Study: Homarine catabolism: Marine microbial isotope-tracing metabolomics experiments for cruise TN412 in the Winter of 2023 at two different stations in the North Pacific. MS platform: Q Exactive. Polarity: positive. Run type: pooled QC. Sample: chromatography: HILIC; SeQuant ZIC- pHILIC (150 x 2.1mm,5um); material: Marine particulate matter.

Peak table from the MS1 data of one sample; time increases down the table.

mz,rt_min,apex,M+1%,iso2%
199.169,24.33,6.6e4,-,-
96.056,24.33,5.0e4,-,-
170.027,24.33,4.9e4,-,-
219.989,24.33,4.8e4,-,-
236.897,24.33,4.5e4,-,-
194.940,24.33,3.4e4,-,-
139.075,24.33,3.1e4,-,-
140.082,24.35,1.7e5,-,-
244.935,24.35,1.4e5,-,-
130.933,24.35,1.1e5,-,-
114.066,24.35,7.8e4,-,-
123.055,24.35,6.4e4,-,-
129.091,24.35,4.8e4,-,-
228.069,24.36,2.3e5,-,-
220.919,24.36,2.0e5,-,-
210.058,24.36,1.3e5,-,-
219.047,24.36,1.2e5,-,-
236.953,24.36,9.4e4,-,-
116.989,24.36,7.0e4,-,-
172.958,24.36,5.8e4,-,-
300.904,24.36,4.5e4,-,-
328.904,24.36,4.1e4,-,-
278.910,24.36,3.5e4,-,-
304.923,24.36,3.1e4,-,-
89.035,24.36,3.0e4,-,-
72.081,24.38,1.9e5,-,-
105.045,24.38,9.6e4,-,-
178.963,24.38,8.2e4,-,-
196.974,24.38,6.1e4,-,-
218.955,24.38,4.7e4,-,-
246.932,24.38,4.2e4,-,-
70.041,24.38,4.2e4,-,-
237.954,24.38,3.6e4,-,-
222.917,24.38,3.3e4,-,-
145.934,24.38,3.2e4,-,-
88.076,24.39,2.9e5,-,-
99.056,24.39,1.8e5,-,-
260.912,24.39,1.3e5,-,-
160.023,24.39,1.2e5,-,-
83.038,24.39,1.1e5,-,-
326.884,24.39,7.6e4,-,-
136.950,24.39,7.2e4,-,-
302.925,24.39,6.3e4,-,-
128.118,24.39,5.0e4,-,-
101.035,24.39,4.7e4,-,-
171.138,24.39,3.5e4,-,-
132.102,24.39,3.3e4,-,-
245.935,24.39,3.2e4,-,-
84.045,24.41,7.1e4,-,-
127.075,24.41,3.2e4,-,-
288.924,24.41,3.2e4,-,-
155.107,24.42,4.0e4,-,-
368.897,24.42,3.7e4,-,-
79.022,24.42,3.0e4,-,-
119.069,24.44,1.7e5,-,-
284.927,24.44,1.6e5,30,-
140.997,24.44,9.1e4,-,-
350.899,24.44,7.6e4,-,-
138.066,24.44,6.4e4,-,-
392.855,24.44,4.0e4,-,-
165.071,24.44,3.5e4,-,-
124.097,24.44,3.1e4,-,-
70.066,24.45,1.1e5,-,-
91.051,24.45,5.0e4,-,-
376.878,24.45,3.3e4,-,-
310.906,24.47,3.2e4,-,-
109.076,24.48,6.8e4,-,-
494.822,24.48,4.3e4,-,-
482.843,24.48,3.9e4,-,-
150.066,24.48,3.2e4,-,-
127.087,24.50,4.6e4,-,-
152.082,24.50,4.5e4,-,-
131.082,24.50,3.8e4,-,-
474.827,24.50,3.6e4,-,-
548.814,24.51,3.3e4,-,-
391.866,24.53,4.2e4,-,-
127.075,24.53,4.2e4,-,-
441.841,24.53,3.1e4,-,-
83.061,24.55,2.0e5,-,-
97.076,24.55,1.5e5,-,-
112.087,24.55,1.2e5,-,-
142.061,24.55,5.8e4,-,-
179.093,24.55,5.4e4,-,-
100.087,24.55,4.7e4,-,-
98.060,24.55,3.6e4,-,-
156.077,24.55,3.5e4,-,-
76.076,24.55,3.3e4,-,-
154.098,24.55,2.9e4,-,-
126.103,24.56,2.8e5,-,-
111.092,24.56,2.2e5,-,-
115.095,24.56,5.0e4,-,-
82.978,24.56,3.2e4,-,-
80.980,24.58,1.9e5,-,-
98.991,24.58,1.5e5,-,-
64.016,24.58,1.4e5,-,-
111.056,24.58,1.0e5,-,-
143.107,24.58,6.5e4,-,-
92.542,24.58,4.8e4,-,-
73.065,24.58,4.3e4,-,-
110.060,24.58,3.3e4,-,-
140.082,24.59,2.4e5,-,-
76.040,24.59,2.2e5,-,-
86.084,24.59,1.3e5,-,-
117.066,24.59,1.2e5,-,-
127.048,24.59,1.1e5,-,-
115.087,24.59,9.5e4,-,-
137.082,24.59,9.4e4,-,-
126.066,24.59,8.6e4,-,-
117.102,24.59,8.4e4,-,-
105.066,24.59,6.2e4,-,-
72.045,24.59,6.1e4,-,-
112.051,24.59,5.1e4,-,-
101.060,24.59,4.2e4,-,-
129.066,24.59,4.1e4,-,-
138.983,24.59,3.3e4,-,-
99.056,24.61,2.0e5,-,-
122.071,24.61,1.3e5,-,-
114.066,24.61,1.0e5,-,-
160.965,24.61,8.7e4,-,-
140.017,24.61,7.8e4,-,-
127.112,24.61,6.1e4,-,-
155.093,24.61,4.3e4,-,-
153.113,24.61,4.1e4,-,-
217.180,24.61,3.5e4,-,-
137.984,24.62,2.2e5,-,-
116.071,24.62,8.0e4,-,-
424.851,24.62,7.3e4,-,-
135.102,24.62,6.0e4,-,-
480.848,24.62,5.3e4,-,-
151.098,24.62,4.7e4,-,-
130.061,24.62,4.4e4,-,-
88.076,24.64,2.7e5,-,-
124.087,24.64,2.4e5,-,-
128.082,24.64,1.2e5,-,-
116.082,24.64,1.0e5,-,-
89.071,24.64,9.2e4,-,-
142.098,24.64,9.2e4,-,-
90.055,24.64,8.8e4,-,-
100.040,24.64,7.0e4,-,-
100.051,24.64,6.1e4,-,-
88.051,24.64,5.8e4,-,-
142.004,24.65,9.3e4,-,-
123.067,24.65,5.2e4,-,-
121.973,24.67,2.0e5,-,-
83.536,24.67,1.4e5,-,-
254.913,24.67,8.4e4,-,-
159.065,24.67,7.0e4,-,-
122.970,24.68,2.2e5,-,-
79.018,24.68,1.5e5,-,-
236.113,24.68,1.1e5,-,-
109.102,24.68,6.3e4,-,-
242.914,24.70,1.7e5,-,-
129.031,24.70,9.2e4,-,-
83.039,24.70,7.9e4,-,-
530.814,24.71,2.6e5,-,-
349.881,24.71,1.9e5,-,-
440.830,24.71,1.6e5,-,-
676.775,24.71,1.4e5,-,-
372.893,24.71,1.3e5,-,-
203.956,24.71,1.1e5,-,-
442.862,24.71,1.1e5,-,-
104.009,24.71,9.1e4,-,-
100.076,24.73,1.7e5,-,-
212.033,24.73,1.7e5,-,-
229.950,24.73,1.1e5,-,-
95.044,24.74,1.2e5,-,-
334.865,24.76,2.3e5,-,-
217.089,24.76,2.0e5,-,-
90.092,24.76,1.5e5,-,-
352.875,24.76,1.4e5,-,-
82.027,24.76,1.1e5,-,-
580.868,24.77,1.4e5,-,-
781.303,24.77,1.1e5,-,-
71.030,24.81,1.8e5,-,-
93.022,24.82,2.0e5,-,-
529.358,24.84,2.4e5,-,-
480.822,24.84,1.9e5,-,-
94.546,24.84,1.4e5,-,-
86.061,24.85,1.7e5,-,-
465.846,24.87,1.8e5,-,-
425.366,24.88,2.5e5,-,-
128.845,24.88,1.4e5,-,-
213.939,24.88,1.1e5,-,-
572.851,24.90,2.5e5,-,-
317.916,24.90,2.1e5,-,-
613.839,24.90,2.1e5,-,-
582.839,24.90,1.5e5,-,-
123.976,24.90,1.3e5,-,-
508.829,24.91,2.1e5,-,-
76.040,24.91,1.6e5,-,-
122.071,24.91,1.5e5,-,-
708.312,24.93,2.2e5,-,-
227.148,24.93,1.6e5,-,-
